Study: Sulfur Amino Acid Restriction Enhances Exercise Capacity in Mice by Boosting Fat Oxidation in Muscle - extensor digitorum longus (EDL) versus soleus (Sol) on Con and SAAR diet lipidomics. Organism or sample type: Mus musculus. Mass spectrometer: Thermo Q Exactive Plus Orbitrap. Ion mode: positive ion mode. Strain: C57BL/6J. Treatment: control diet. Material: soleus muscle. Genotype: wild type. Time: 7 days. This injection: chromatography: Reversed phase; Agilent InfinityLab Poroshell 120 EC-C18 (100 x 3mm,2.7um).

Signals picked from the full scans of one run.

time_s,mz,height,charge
766,698.454,4.0e6,1
768,728.522,3.8e6,1
770,340.357,5.5e6,1
773,904.590,7.4e6,1
775,778.537,1.2e8,1
775,730.537,4.7e7,1
775,800.518,5.3e6,1
777,754.537,1.4e7,1
779,828.552,1.6e7,1
779,712.469,1.4e7,1
779,366.372,5.5e6,1
779,696.474,3.7e6,1
780,836.542,1.7e7,1
781,429.372,9.6e6,1
786,665.654,2.5e7,1
787,703.574,2.2e8,1
787,725.555,5.9e6,1
790,804.552,1.8e8,1
790,695.443,5.3e6,1
791,756.552,8.0e7,1
791,826.534,8.8e6,1
791,786.505,3.9e6,1
794,685.623,1.0e8,1
794,707.603,8.7e6,1
794,667.611,4.2e6,1
794,702.649,4.1e6,1
795,531.407,1.5e7,1
795,772.727,4.8e6,1
797,706.536,1.2e8,1
797,728.518,5.7e6,1
798,421.284,1.6e7,1
801,792.552,2.9e7,1
801,878.567,2.5e7,1
802,780.552,6.0e7,1
802,762.505,1.8e7,1
802,744.552,8.3e6,1
804,854.567,2.7e7,1
804,729.589,4.3e6,1
805,852.548,1.1e7,1
806,830.569,4.6e8,1
809,782.568,9.8e7,1
809,705.589,1.5e7,1
812,390.335,2.0e7,1
815,732.553,2.7e8,1
815,754.534,9.9e6,1
815,550.627,5.6e6,1
816,818.568,1.5e7,1
818,717.590,5.4e6,1
818,880.583,4.8e6,1
819,770.568,6.7e6,1
819,812.521,4.0e6,1
819,703.624,3.7e6,1
820,833.586,1.2e7,1
820,632.275,5.5e6,1
820,794.568,5.2e6,1
822,788.521,1.4e8,1
822,385.345,6.3e6,1
822,810.502,3.7e6,1
823,856.583,1.3e7,1
823,720.553,1.3e7,1
823,740.521,8.1e6,1
823,764.521,4.6e6,1
824,828.549,9.5e6,1
827,806.569,1.2e9,1
827,810.576,4.4e6,1
831,758.568,3.6e8,1
834,785.577,5.8e6,1
836,782.568,2.4e8,1
838,983.873,1.4e7,1
838,746.569,1.2e7,1
840,832.583,2.8e8,1
842,784.583,2.1e8,1
844,808.582,2.6e8,1
845,764.521,2.3e8,1
845,731.605,7.3e7,1
847,716.522,1.6e7,1
848,740.521,1.6e7,1
849,772.526,1.1e7,1
849,454.107,5.5e6,1
851,756.550,4.7e6,1
852,734.569,3.9e8,1
855,790.541,1.6e8,1
855,535.435,1.2e7,1
856,790.569,1.5e8,1
856,820.583,5.0e7,1
856,858.599,8.0e6,1
858,766.537,2.4e7,1
858,742.537,1.7e7,1
858,772.583,1.4e7,1
859,766.572,1.9e7,1
859,742.573,1.6e7,1
859,796.583,9.1e6,1
860,792.587,7.4e7,1
860,840.552,4.5e6,1
865,760.585,7.1e8,1
866,782.565,1.2e7,1
866,744.591,7.3e6,1
867,816.588,1.1e7,1
869,768.587,7.3e6,1
870,778.536,1.9e7,1
870,519.440,6.9e6,1
871,748.527,2.3e8,1
871,818.604,1.4e7,1
871,822.599,4.4e6,1
871,745.622,4.3e6,1
873,660.307,1.2e8,1
873,418.367,6.5e7,1
873,677.333,4.0e7,1
873,701.618,2.6e7,1
873,685.623,1.2e7,1
873,391.283,5.5e6,1
873,681.649,4.6e6,1
874,794.603,2.2e7,1
874,682.289,1.5e7,1
874,720.365,5.2e6,1
874,860.614,5.0e6,1
874,338.341,3.8e6,1
876,724.526,2.8e7,1
876,700.526,7.3e6,1
876,748.582,6.1e6,1
877,718.537,1.0e7,1
878,856.580,9.9e6,1
880,834.601,1.5e9,1
880,718.573,5.9e6,1
881,774.542,2.3e7,1
885,786.600,3.5e8,1
885,810.600,2.5e8,1
885,720.589,6.6e6,1
887,751.545,9.4e6,1
888,726.542,4.0e6,1
889,860.614,1.4e7,1
889,774.600,9.6e6,1
889,752.559,5.2e6,1
892,744.589,5.0e6,1
896,792.554,4.9e8,1
896,746.605,2.5e7,1
896,463.331,2.0e7,1
896,607.390,4.9e6,1
896,651.534,3.7e6,1
898,759.637,3.0e7,1
901,768.553,7.5e7,1
901,744.553,2.9e7,1
902,812.614,1.2e8,1
902,669.333,9.9e6,1
903,762.600,1.0e8,1
903,818.568,5.7e6,1
903,796.619,5.5e6,1
905,537.535,5.4e6,1
906,848.614,5.1e7,1
906,818.604,1.5e7,1
907,837.618,9.6e7,-
907,702.542,1.9e7,1
907,800.614,1.5e7,1
907,582.508,9.7e6,1
907,839.623,5.4e6,1
909,785.653,9.7e6,1
909,824.615,6.8e6,1
912,563.466,1.9e7,1
912,820.620,1.3e7,1
913,862.630,3.2e7,1
914,788.616,3.6e8,1
914,770.569,1.2e7,1
914,772.621,4.3e6,1
916,728.558,1.5e7,1
916,720.553,3.7e6,1
917,806.568,2.3e7,1
919,811.667,5.4e7,1
920,776.559,1.1e8,1
920,794.568,5.8e7,1
921,838.630,7.0e7,1
921,608.524,3.2e7,1
921,773.653,1.3e7,1
923,547.471,1.1e7,1
923,564.498,5.8e6,1
923,831.694,4.3e6,1
924,936.749,8.1e6,1
925,752.558,2.5e7,1
925,799.667,1.3e7,1
927,814.631,5.2e7,1
927,746.569,1.9e7,1
928,983.874,3.9e6,-
930,566.550,2.1e7,1
930,548.540,1.1e7,1
930,558.509,5.4e6,1
930,391.283,4.7e6,1
930,627.451,3.9e6,1
931,962.764,1.5e7,1
931,685.623,1.4e7,1
931,864.644,5.6e6,-
932,701.618,4.2e7,1
932,778.571,2.9e7,1
932,796.584,1.5e7,1
934,748.621,8.5e6,1
934,681.649,7.7e6,1
934,338.341,4.2e6,1
935,634.540,6.1e7,1
937,802.631,8.9e6,1
937,780.585,5.7e6,1
938,584.524,1.3e7,1
938,722.509,7.1e6,-
